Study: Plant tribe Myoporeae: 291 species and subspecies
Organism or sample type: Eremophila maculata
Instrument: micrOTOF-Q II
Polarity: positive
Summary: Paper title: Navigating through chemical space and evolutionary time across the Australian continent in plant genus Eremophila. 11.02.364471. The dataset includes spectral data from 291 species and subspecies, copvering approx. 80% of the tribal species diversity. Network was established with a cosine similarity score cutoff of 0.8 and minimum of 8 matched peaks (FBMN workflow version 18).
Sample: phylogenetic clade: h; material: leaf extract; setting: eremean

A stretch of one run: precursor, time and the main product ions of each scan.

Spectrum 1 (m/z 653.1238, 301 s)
strong (>30%): 301.071
medium (5-30%): 302.074 477.104
weak (<5%): 85.029 478.095

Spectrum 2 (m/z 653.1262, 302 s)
strong (>30%): 301.071
medium (5-30%): 302.074 477.104 653.130
weak (<5%): 477.175 478.099

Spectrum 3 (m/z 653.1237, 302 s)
strong (>30%): 301.070
medium (5-30%): 302.073 477.113
weak (<5%): 303.078 477.178 478.100

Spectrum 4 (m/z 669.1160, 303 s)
strong (>30%): 317.062 669.124
medium (5-30%): 318.073 475.075 493.094 494.098 667.264
weak (<5%): 141.034 315.059

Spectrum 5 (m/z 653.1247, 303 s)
strong (>30%): 301.068
medium (5-30%): 302.072 477.099
weak (<5%): 478.104

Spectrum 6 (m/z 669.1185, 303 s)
strong (>30%): 317.065 669.126
medium (5-30%): 315.061 318.069 493.096 493.176 494.102
weak (<5%): 177.066 319.079

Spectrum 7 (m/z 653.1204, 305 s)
strong (>30%): 301.070
medium (5-30%): 302.073 477.103
weak (<5%): 478.118

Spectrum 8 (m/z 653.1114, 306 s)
strong (>30%): 301.070
medium (5-30%): 302.071 477.106

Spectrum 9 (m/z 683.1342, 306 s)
strong (>30%): 331.081
medium (5-30%): 159.033 332.093 333.055 507.111 507.184 508.105
weak (<5%): 75.039 509.084 554.299 649.151

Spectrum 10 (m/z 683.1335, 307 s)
strong (>30%): 331.081 683.139
medium (5-30%): 332.084 333.069 507.112
weak (<5%): 85.026 334.060 614.270

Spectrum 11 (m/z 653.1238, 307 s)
strong (>30%): 301.069
medium (5-30%): 302.073 477.104
weak (<5%): 303.070 478.113

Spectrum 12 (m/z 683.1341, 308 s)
strong (>30%): 331.081
medium (5-30%): 332.085 507.117
weak (<5%): 333.073 507.208 508.117 643.878

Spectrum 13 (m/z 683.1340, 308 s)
strong (>30%): 331.081 683.142
medium (5-30%): 332.086 507.106
weak (<5%): 333.063

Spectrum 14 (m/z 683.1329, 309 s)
strong (>30%): 331.080 683.142
medium (5-30%): 332.088 507.112
weak (<5%): 333.078 508.117

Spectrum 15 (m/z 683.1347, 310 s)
strong (>30%): 331.080 683.143
medium (5-30%): 332.081 507.108
weak (<5%): 333.087 508.121

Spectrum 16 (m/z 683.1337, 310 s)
strong (>30%): 331.081 683.144
medium (5-30%): 332.086 507.115
weak (<5%): 159.031 333.086 508.120

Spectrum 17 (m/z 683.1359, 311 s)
strong (>30%): 331.082 683.142
medium (5-30%): 332.081 507.113
weak (<5%): 333.085

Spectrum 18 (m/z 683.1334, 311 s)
strong (>30%): 331.081
medium (5-30%): 332.082 507.117
weak (<5%): 508.117

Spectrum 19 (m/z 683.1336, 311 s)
strong (>30%): 331.081 683.144
medium (5-30%): 332.084 507.108
weak (<5%): 507.183 508.110

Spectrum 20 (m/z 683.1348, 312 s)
strong (>30%): 331.081 683.145
medium (5-30%): 332.083 507.117
weak (<5%): 508.121

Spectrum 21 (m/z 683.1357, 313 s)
strong (>30%): 331.082 683.145
medium (5-30%): 332.083 507.111
weak (<5%): 508.109

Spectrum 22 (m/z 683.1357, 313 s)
strong (>30%): 331.081 683.143
medium (5-30%): 332.081 507.109
weak (<5%): 159.025 333.079

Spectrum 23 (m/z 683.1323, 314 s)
strong (>30%): 331.080
medium (5-30%): 332.089 507.109
weak (<5%): 333.082 508.117

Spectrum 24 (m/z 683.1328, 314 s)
strong (>30%): 331.081
medium (5-30%): 332.085 507.119
weak (<5%): 508.122

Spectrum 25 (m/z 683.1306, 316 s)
strong (>30%): 331.081
medium (5-30%): 332.082 507.113
weak (<5%): 508.130

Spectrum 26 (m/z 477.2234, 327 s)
strong (>30%): 149.095 167.107 311.149
medium (5-30%): 81.069 93.028 97.025 113.062 121.098 150.099 163.039 177.060 276.119 293.150 294.130 312.152 325.089 329.157 330.160

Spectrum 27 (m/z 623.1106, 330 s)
strong (>30%): 163.039 271.058 325.091
medium (5-30%): 71.045 85.027 129.053 147.066 209.095 272.066 317.109 326.086 447.079 479.107

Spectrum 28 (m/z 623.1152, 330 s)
strong (>30%): 163.040 271.060 325.088
medium (5-30%): 85.028 147.062 179.075 272.061 272.099 291.107 317.064 326.096 447.107 623.120
weak (<5%): 273.071 309.094

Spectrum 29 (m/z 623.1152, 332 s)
strong (>30%): 163.038 271.063
medium (5-30%): 272.064 311.146 317.064 325.092 326.092 447.089 447.152
weak (<5%): 71.047 85.027 129.057 141.018 146.028 147.077 149.091 471.144 479.144

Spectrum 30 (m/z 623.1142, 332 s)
strong (>30%): 163.040 271.059 325.094
medium (5-30%): 85.028 129.053 272.064 447.095 471.169 623.122
weak (<5%): 158.100 181.048 247.127 273.063 309.091 311.146 317.070 436.243 479.130

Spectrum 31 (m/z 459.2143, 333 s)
strong (>30%): 147.044 149.097
medium (5-30%): 111.043 121.104 148.049 150.097 167.108 168.114 293.134 309.103 311.146 312.150
weak (<5%): 85.028 93.070 109.023 113.060 257.044 294.146

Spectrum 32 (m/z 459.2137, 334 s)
strong (>30%): 147.042 149.096 311.149
medium (5-30%): 148.047 150.095 167.108 293.140
weak (<5%): 85.028 93.071 121.103 131.070 149.053 287.051 291.091 294.148 309.096 310.102 312.152

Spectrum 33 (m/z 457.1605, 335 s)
strong (>30%): 147.045 149.096
medium (5-30%): 148.050 165.054 167.109 291.088 293.138 309.095 311.150
weak (<5%): 85.029 93.068 113.057 119.047 121.103 150.098 310.092

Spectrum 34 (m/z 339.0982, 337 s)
strong (>30%): 177.054
medium (5-30%): 81.032 85.026 145.029 149.055 178.054 178.118
weak (<5%): 117.037

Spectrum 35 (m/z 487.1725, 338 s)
strong (>30%): 177.054
medium (5-30%): 178.058 321.094 339.107
weak (<5%): 145.031 195.070 340.108

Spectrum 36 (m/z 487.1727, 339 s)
strong (>30%): 177.055
medium (5-30%): 178.057 339.106
weak (<5%): 321.092 340.109

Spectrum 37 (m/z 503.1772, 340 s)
strong (>30%): 137.060 177.057
medium (5-30%): 161.059 162.089 175.077 178.064 187.087 199.096 264.068 279.100 311.132 312.136 321.091 339.107 340.108
weak (<5%): 145.022 280.109 339.173

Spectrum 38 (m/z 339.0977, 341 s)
strong (>30%): 177.054
medium (5-30%): 117.032 145.029 178.057
weak (<5%): 69.033 81.032 85.032 89.033 97.031 99.043 137.067 146.033

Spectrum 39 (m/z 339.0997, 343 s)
strong (>30%): 177.056
medium (5-30%): 145.030 178.056 321.091
weak (<5%): 69.034 81.085 85.029 97.028 117.031 137.061 146.030 164.045

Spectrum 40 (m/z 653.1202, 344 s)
strong (>30%): 301.071
medium (5-30%): 177.055 302.073 477.102 477.151
weak (<5%): 71.054 304.110 353.028 478.116 586.767

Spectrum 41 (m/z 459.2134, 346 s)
strong (>30%): 149.096
medium (5-30%): 93.070 121.097 150.100 167.107 293.138 311.146
weak (<5%): 79.051 85.027 97.030 109.032 111.045 113.057 127.041 145.049 168.113 294.143 312.154

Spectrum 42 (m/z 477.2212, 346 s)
strong (>30%): 149.096 163.039 167.107 311.151
medium (5-30%): 111.045 113.060 121.102 150.104 168.107 293.139 312.152 325.090 329.156
weak (<5%): 81.071 127.038 131.069 139.118 181.053

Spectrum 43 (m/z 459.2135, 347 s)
strong (>30%): 149.097
medium (5-30%): 150.098 167.106 293.140 311.149
weak (<5%): 93.069 109.029 113.060 121.103 127.037 145.050 312.151

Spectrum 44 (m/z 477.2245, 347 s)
strong (>30%): 149.096 163.040 167.106 311.149
medium (5-30%): 81.069 93.067 150.100 168.113 293.140 312.157 325.093 329.164
weak (<5%): 85.027 111.043 113.061 127.037 145.048 331.159

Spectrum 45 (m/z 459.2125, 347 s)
strong (>30%): 149.096
medium (5-30%): 93.071 150.101 167.106 293.139 311.146 312.149
weak (<5%): 121.103 127.039 131.074 145.047 168.107 294.140

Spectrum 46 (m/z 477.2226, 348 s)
strong (>30%): 149.097 163.039 167.105 311.146
medium (5-30%): 81.070 121.099 150.102 168.112 293.139 312.149 325.089 329.160 330.155
weak (<5%): 97.026 101.058 127.041 139.110 326.099

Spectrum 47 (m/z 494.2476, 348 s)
strong (>30%): 149.098 167.105 311.150
medium (5-30%): 81.068 121.107 150.101 168.110 293.139 312.151 317.067 329.160 330.162
weak (<5%): 113.056 139.107 145.051 163.037 237.078 333.055

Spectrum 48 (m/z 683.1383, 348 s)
strong (>30%): 331.083 683.143
medium (5-30%): 332.082 332.133 507.113
weak (<5%): 159.048 333.095 455.183 508.117

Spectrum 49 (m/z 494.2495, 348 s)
strong (>30%): 149.096 167.107 311.148 329.159
medium (5-30%): 81.068 150.100 168.110 293.142 312.152 317.069
weak (<5%): 107.085 113.061 127.039 131.068 163.038 318.112 330.167 330.220

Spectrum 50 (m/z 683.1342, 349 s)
strong (>30%): 331.081 683.143
medium (5-30%): 332.086 507.118
weak (<5%): 333.095 508.117

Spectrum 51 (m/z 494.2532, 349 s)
strong (>30%): 149.097 167.106 311.149 329.157
medium (5-30%): 81.068 111.043 113.060 121.104 127.039 150.101 168.111 293.132 312.151 317.060
weak (<5%): 131.075 163.057 330.167 333.065

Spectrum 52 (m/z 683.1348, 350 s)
strong (>30%): 331.081 683.141
medium (5-30%): 332.084 507.115
weak (<5%): 508.111

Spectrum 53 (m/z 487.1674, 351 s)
strong (>30%): 177.055
medium (5-30%): 178.058 321.096 339.111
weak (<5%): 145.029 195.063

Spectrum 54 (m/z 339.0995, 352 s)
strong (>30%): 177.055
medium (5-30%): 81.033 145.029 178.057
weak (<5%): 69.035 78.049 85.033 89.052 97.032 109.031 117.035 146.031 195.067 321.097

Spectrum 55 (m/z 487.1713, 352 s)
strong (>30%): 177.055
medium (5-30%): 178.057 321.095 339.106
weak (<5%): 145.030 195.069

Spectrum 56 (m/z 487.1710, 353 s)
strong (>30%): 177.055
medium (5-30%): 178.059 321.095 339.108
weak (<5%): 145.031 195.067

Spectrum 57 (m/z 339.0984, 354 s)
strong (>30%): 177.055
medium (5-30%): 145.029 178.058
weak (<5%): 69.032 81.033 85.029 110.029 117.035

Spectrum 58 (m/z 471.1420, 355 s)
strong (>30%): 85.028 163.040
medium (5-30%): 71.049 129.054 147.065 164.043 325.090
weak (<5%): 86.032 103.044 135.051 165.048 177.058 181.051 181.070 307.084

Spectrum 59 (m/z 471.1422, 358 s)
strong (>30%): 71.049 85.028 163.040
medium (5-30%): 129.055 147.067 164.042 325.092
weak (<5%): 75.044 86.034 97.031 127.042 177.052 181.049

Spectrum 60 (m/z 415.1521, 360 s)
strong (>30%): 105.033
medium (5-30%): 57.067 106.036 109.032 113.062 121.103 123.044 127.038 131.073 145.031 149.081 177.056 249.084 267.089
weak (<5%): 85.029
